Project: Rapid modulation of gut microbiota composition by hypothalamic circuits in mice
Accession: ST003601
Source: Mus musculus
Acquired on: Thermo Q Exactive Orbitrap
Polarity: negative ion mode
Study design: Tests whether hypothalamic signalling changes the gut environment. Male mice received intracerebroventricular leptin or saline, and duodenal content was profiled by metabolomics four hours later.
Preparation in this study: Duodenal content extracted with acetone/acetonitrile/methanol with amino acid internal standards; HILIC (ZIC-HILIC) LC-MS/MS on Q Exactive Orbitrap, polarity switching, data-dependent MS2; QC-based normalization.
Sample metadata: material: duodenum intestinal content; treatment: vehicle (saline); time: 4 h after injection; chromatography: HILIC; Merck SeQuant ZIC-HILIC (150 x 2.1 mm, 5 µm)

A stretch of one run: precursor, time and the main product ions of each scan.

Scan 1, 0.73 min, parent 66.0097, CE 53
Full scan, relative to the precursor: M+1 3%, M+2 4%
ProductMz;Abund
66.0098;1000

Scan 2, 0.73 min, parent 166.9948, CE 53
ProductMz;Abund
68.9958;1000
91.9893;331
78.0709;203
52.0145;161

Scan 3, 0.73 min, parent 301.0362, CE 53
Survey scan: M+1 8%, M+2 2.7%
ProductMz;Abund
96.9773;1000
78.9661;974
134.9934;706
209.0096;622
301.0358;571
229.0157;519
108.9941;433
76.9704;388
150.9880;321
130.9822;307
62.9708;289
136.9889;250
106.9984;198
141.0028;133
80.9819;131
94.9815;130
132.9779;120
82.9777;117

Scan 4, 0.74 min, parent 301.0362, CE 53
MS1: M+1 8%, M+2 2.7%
ProductMz;Abund
78.9663;1000
96.9773;807
230.0175;537
97.9774;527
134.9936;508
135.9942;468
210.0116;426
94.9819;387
79.9658;387
188.8482;323
86.0592;240

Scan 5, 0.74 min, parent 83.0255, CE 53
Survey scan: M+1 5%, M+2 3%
ProductMz;Abund
83.0256;1000
52.0237;91

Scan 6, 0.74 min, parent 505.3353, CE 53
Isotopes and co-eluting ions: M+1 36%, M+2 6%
ProductMz;Abund
79.9579;1000
95.9533;735
96.9611;534
505.3363;176
91.9895;130
65.9086;67
487.7622;65
59.9192;60

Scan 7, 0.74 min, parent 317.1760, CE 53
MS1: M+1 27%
ProductMz;Abund
65.0036;1000
111.0467;955
317.1792;604
272.0262;373
233.0843;333
205.0526;330
192.1984;324
217.0326;305
69.8949;262
102.1001;257

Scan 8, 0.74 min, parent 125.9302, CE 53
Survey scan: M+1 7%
ProductMz;Abund
91.9917;1000
99.3494;807
99.8704;719
83.3998;674
55.4663;649

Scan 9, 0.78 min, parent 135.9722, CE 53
ProductMz;Abund
135.9720;1000
61.9883;707
91.9930;478
89.0128;436
65.0150;431
66.9651;387
117.8521;373
94.0292;356

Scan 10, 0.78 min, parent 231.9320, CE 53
ProductMz;Abund
99.9266;1000
195.1111;843
91.9925;761
175.0933;536

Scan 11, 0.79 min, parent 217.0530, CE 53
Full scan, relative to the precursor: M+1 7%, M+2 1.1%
ProductMz;Abund
115.0222;1000
217.0534;673
87.0093;494
101.0254;105
91.9887;50
185.0285;43
91.9934;41
196.9987;37
208.8261;37
61.9884;36
59.9988;34

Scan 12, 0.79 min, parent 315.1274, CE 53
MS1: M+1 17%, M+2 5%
ProductMz;Abund
95.9532;1000
79.9578;828
96.9611;463
315.1286;186
91.9919;162
148.0545;116
80.9658;86
205.1244;69
220.1473;65
61.9733;40

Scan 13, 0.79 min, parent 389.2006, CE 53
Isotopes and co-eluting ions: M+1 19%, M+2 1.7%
ProductMz;Abund
96.9612;1000
79.9578;834
389.1980;189
95.9534;103
91.9887;54
339.3228;29
89.9728;27

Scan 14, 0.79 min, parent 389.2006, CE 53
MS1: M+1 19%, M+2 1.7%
ProductMz;Abund
96.9611;1000
79.9578;432
95.9533;182
91.9925;95
98.9568;34
91.9875;32
108.0827;31
74.0693;29
229.1160;28

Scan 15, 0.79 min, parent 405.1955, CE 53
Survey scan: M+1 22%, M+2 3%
ProductMz;Abund
96.9612;1000
79.9578;768
95.9534;133
405.1974;125
80.9658;110
398.4913;58
91.9889;50
335.9160;42
102.9914;39
57.8996;30

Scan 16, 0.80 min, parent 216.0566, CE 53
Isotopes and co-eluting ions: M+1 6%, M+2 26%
ProductMz;Abund
114.0260;1000
91.9896;753
216.0565;548
87.0095;346
54.0695;146
66.9492;126

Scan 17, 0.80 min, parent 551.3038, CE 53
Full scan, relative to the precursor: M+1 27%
ProductMz;Abund
96.9611;1000
79.9578;216
551.3066;127
91.9923;110
477.0944;33
99.9657;30
413.6527;28
503.7047;27
445.6895;26
410.8824;24

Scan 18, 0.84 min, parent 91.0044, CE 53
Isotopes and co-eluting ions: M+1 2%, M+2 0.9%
ProductMz;Abund
60.9818;1000

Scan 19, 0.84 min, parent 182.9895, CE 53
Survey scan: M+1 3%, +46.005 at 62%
ProductMz;Abund
68.9959;1000
112.9871;257

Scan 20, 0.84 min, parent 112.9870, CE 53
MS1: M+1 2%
ProductMz;Abund
68.9959;1000
112.9873;38

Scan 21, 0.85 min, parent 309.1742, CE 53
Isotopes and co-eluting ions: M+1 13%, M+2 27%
ProductMz;Abund
96.9612;1000
79.9578;496
309.1745;265
95.9533;215
80.9658;25
122.9775;20

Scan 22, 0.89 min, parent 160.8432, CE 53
ProductMz;Abund
80.7436;1000
86.8201;986
111.2696;979
123.4352;944
73.5292;936
66.6974;897
112.7134;894
80.3502;874
60.1517;866
55.2986;747

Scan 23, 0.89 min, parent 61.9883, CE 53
ProductMz;Abund
61.9883;1000

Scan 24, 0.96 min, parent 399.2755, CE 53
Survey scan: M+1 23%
ProductMz;Abund
79.9577;1000
91.9926;434
80.9660;257
315.0875;212
191.2401;197
158.9618;195
194.1959;194
90.9163;174
50.9036;144

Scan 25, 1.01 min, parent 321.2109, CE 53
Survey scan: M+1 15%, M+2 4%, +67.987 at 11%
ProductMz;Abund
80.9657;1000

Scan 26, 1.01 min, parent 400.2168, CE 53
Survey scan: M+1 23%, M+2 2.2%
ProductMz;Abund
79.9578;1000
124.0088;616
400.2183;163
80.9657;43
106.9819;39
91.9915;25

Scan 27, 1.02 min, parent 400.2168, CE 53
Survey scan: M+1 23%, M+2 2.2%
ProductMz;Abund
79.9578;1000
124.0088;561
81.9536;63
80.9659;48
126.0051;44
91.9934;31
106.9823;26

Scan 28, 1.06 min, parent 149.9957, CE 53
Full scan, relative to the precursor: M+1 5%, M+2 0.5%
ProductMz;Abund
149.9960;1000
106.0060;718
91.9905;345
111.0775;109
136.0679;108

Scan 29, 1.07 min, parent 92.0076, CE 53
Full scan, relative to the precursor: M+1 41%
ProductMz;Abund
61.0870;1000
59.9896;852
54.4536;817

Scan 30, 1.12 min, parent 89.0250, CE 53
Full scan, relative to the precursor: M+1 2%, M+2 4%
ProductMz;Abund
89.0252;1000
69.5032;62
78.1788;57
69.0028;56
71.3794;53

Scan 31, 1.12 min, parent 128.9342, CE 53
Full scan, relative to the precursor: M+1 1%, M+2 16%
ProductMz;Abund
84.9438;1000
91.9909;210
61.4317;96
98.3189;91
52.8170;82
72.5898;81
71.2954;81
53.6112;78
75.4346;77
59.2625;76

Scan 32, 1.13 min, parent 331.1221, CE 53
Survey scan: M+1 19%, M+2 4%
ProductMz;Abund
96.9611;1000
79.9578;378
331.1234;200
95.9533;167
151.1704;75
91.9892;74
118.8869;67
246.8674;67
105.0631;64
132.9769;62
190.8307;61
79.8725;59
89.0730;59
318.9091;59
127.9677;57
104.8619;54

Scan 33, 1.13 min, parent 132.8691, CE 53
ProductMz;Abund
132.8695;1000
124.9027;126
55.4276;122
75.7400;122

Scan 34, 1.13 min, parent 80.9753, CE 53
ProductMz;Abund
54.3369;1000
67.5120;939
59.3106;921

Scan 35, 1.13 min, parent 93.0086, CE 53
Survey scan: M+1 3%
ProductMz;Abund
76.4896;1000
59.9620;760

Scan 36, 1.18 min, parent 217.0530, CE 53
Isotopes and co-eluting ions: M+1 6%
ProductMz;Abund
115.0222;1000
217.0528;679
87.0096;562
101.0256;413
83.9740;344
54.8916;273
60.0368;248

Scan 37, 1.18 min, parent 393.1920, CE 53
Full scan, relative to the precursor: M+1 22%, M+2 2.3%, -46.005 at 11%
ProductMz;Abund
393.1920;1000
61.9884;941
91.0199;634
91.9933;585
249.0760;561
150.0336;442
291.1234;357
91.9884;343
231.1323;323
294.7256;286
163.0060;278
200.2180;276
108.0232;274
107.0280;267
57.8914;259

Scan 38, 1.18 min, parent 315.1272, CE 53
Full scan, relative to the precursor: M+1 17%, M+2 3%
ProductMz;Abund
95.9532;1000
79.9579;746
96.9612;383
148.0546;199
315.1277;127
277.2423;100
55.9642;82

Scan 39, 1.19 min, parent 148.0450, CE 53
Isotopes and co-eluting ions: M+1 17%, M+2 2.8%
ProductMz;Abund
57.9758;1000
91.9887;551
106.0482;319
54.9876;297

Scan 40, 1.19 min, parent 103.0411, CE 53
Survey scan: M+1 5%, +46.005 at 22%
ProductMz;Abund
59.0140;1000
61.9884;592
103.0418;323
75.0755;289
72.9512;271
82.0161;238

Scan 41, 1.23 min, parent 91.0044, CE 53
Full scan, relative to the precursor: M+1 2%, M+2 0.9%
ProductMz;Abund
85.4908;1000
80.9212;880
85.5289;819
53.0657;812
76.1377;779

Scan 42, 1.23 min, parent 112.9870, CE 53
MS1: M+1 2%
ProductMz;Abund
68.9959;1000
112.9873;38

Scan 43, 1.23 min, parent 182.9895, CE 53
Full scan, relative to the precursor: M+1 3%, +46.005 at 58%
ProductMz;Abund
68.9958;1000
112.9871;312

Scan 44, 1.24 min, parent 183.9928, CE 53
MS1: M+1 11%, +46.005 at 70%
ProductMz;Abund
68.9959;1000
69.9993;479
113.9905;198
112.9874;93
91.9891;26
120.8477;21

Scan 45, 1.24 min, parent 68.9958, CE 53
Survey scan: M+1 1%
ProductMz;Abund
64.6992;1000

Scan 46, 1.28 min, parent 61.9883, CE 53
ProductMz;Abund
61.9883;1000

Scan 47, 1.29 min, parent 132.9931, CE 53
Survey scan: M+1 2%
ProductMz;Abund
68.9959;1000
112.9871;140
91.9939;81
91.9880;79
55.9058;32
51.9426;31

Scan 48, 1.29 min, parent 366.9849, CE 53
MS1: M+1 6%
ProductMz;Abund
68.9958;1000
112.9870;281
91.9919;126
280.0649;39
124.0645;34
147.9015;32

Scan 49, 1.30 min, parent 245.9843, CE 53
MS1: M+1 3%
ProductMz;Abund
61.9884;1000
91.9930;50
143.5180;38
91.6578;34
243.4827;33
84.1944;31
67.2696;30
58.8218;29

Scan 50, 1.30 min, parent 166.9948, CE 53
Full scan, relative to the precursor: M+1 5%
ProductMz;Abund
68.9958;1000
91.9890;348
91.9949;265
114.9481;163
118.0531;153
94.0002;141
94.0068;137
102.0863;124

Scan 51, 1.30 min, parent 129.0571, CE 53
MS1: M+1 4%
ProductMz;Abund
84.9438;1000
91.9944;396
91.9892;334
104.1314;317

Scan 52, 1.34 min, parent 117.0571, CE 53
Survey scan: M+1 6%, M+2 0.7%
ProductMz;Abund
117.0571;1000
71.0504;859
115.0414;21
73.0296;20

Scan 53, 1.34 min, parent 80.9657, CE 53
ProductMz;Abund
80.9657;1000

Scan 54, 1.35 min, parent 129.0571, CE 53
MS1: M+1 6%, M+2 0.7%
ProductMz;Abund
85.0665;1000
69.0347;272
124.9218;31
104.7375;30

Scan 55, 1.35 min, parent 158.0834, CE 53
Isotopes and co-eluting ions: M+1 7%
ProductMz;Abund
74.0250;1000
158.0836;345
116.0731;243
114.0941;123

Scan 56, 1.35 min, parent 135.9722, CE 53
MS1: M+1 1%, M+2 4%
ProductMz;Abund
135.9723;1000
80.9657;438
79.9577;100
91.9887;66
80.1040;31

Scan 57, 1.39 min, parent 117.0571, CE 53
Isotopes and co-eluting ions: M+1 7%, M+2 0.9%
ProductMz;Abund
66.0098;1000
72.0539;984
91.9916;650
61.9385;492

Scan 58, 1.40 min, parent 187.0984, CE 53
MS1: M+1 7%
ProductMz;Abund
91.9924;1000
124.8996;727
161.2270;715
60.6922;705
81.1681;701
175.7666;660
85.7222;610

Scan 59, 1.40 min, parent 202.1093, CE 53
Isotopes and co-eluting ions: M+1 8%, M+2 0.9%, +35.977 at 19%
ProductMz;Abund
202.1095;1000
130.0888;244
158.1204;146
91.9914;94
145.1735;83
88.0412;79
118.0001;78
197.8529;77
100.9712;69
52.9041;54
50.8945;54

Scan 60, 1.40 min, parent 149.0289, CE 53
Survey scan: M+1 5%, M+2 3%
ProductMz;Abund
149.0295;1000
103.0409;673
143.1095;599
126.9115;525
51.9127;481

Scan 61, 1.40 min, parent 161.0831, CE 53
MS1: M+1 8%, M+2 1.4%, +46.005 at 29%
ProductMz;Abund
89.0252;1000
161.0839;745
117.0575;438
91.9887;280
91.9936;257
99.0466;256
86.9934;177
86.9768;169
85.0970;166

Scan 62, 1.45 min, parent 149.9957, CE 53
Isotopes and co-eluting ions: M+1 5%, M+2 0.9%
ProductMz;Abund
149.9959;1000
106.0060;391
92.7536;196
63.6060;162
95.3517;155
101.4041;146
70.8785;146
141.6749;145
86.7017;145

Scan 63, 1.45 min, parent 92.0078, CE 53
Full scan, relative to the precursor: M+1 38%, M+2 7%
ProductMz;Abund
55.0825;1000
64.3665;904
61.9509;874

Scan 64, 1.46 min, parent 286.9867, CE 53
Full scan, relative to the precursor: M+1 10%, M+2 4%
ProductMz;Abund
192.0076;1000
108.0231;410
207.0307;292
136.0180;183
286.9872;145
163.0051;128
164.0129;116
190.9998;65
135.0106;22
123.0101;20

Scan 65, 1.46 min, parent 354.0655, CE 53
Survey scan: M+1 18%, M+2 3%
ProductMz;Abund
186.0570;1000
230.1193;822
354.0659;307
144.0469;253
174.0571;198
173.0490;192
274.1096;135
187.0654;115
158.0625;62
145.0545;59
91.9916;52
160.0417;46
132.0473;38
79.9578;34
328.3760;28
163.8864;27
57.9847;26
63.9020;25

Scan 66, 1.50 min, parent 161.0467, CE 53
ProductMz;Abund
91.9919;1000
89.0253;919
60.1629;436
74.3337;420
51.5355;417
58.4128;396

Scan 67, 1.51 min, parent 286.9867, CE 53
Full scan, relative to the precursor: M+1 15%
ProductMz;Abund
233.2084;1000
193.0118;954
232.7384;833
81.8832;732
51.0763;714

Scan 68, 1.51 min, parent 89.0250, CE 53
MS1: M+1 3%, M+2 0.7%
ProductMz;Abund
89.0251;1000
71.0140;29
87.0095;19

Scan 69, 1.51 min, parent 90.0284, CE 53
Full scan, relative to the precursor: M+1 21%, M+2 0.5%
ProductMz;Abund
90.0285;1000
72.0174;21
88.0129;21

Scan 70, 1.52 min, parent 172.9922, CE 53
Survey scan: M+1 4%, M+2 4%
ProductMz;Abund
93.0355;1000
172.9925;108
79.9578;98
65.0397;23

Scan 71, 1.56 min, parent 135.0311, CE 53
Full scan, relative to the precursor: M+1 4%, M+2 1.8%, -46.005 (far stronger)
ProductMz;Abund
89.0252;1000

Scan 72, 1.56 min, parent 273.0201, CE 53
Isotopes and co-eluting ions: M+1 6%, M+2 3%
ProductMz;Abund
68.9958;1000
89.0252;321
112.9872;227
182.9898;41

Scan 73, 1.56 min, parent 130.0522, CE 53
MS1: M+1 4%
ProductMz;Abund
88.0411;1000
58.0298;132
130.0522;106
89.0250;55
74.0250;45

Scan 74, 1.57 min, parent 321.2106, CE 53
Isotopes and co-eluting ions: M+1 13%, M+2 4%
ProductMz;Abund
80.9656;1000
119.0516;378
121.0310;359
93.0355;226
79.9578;105
241.0878;94
91.0563;74
135.0467;59
65.0398;43
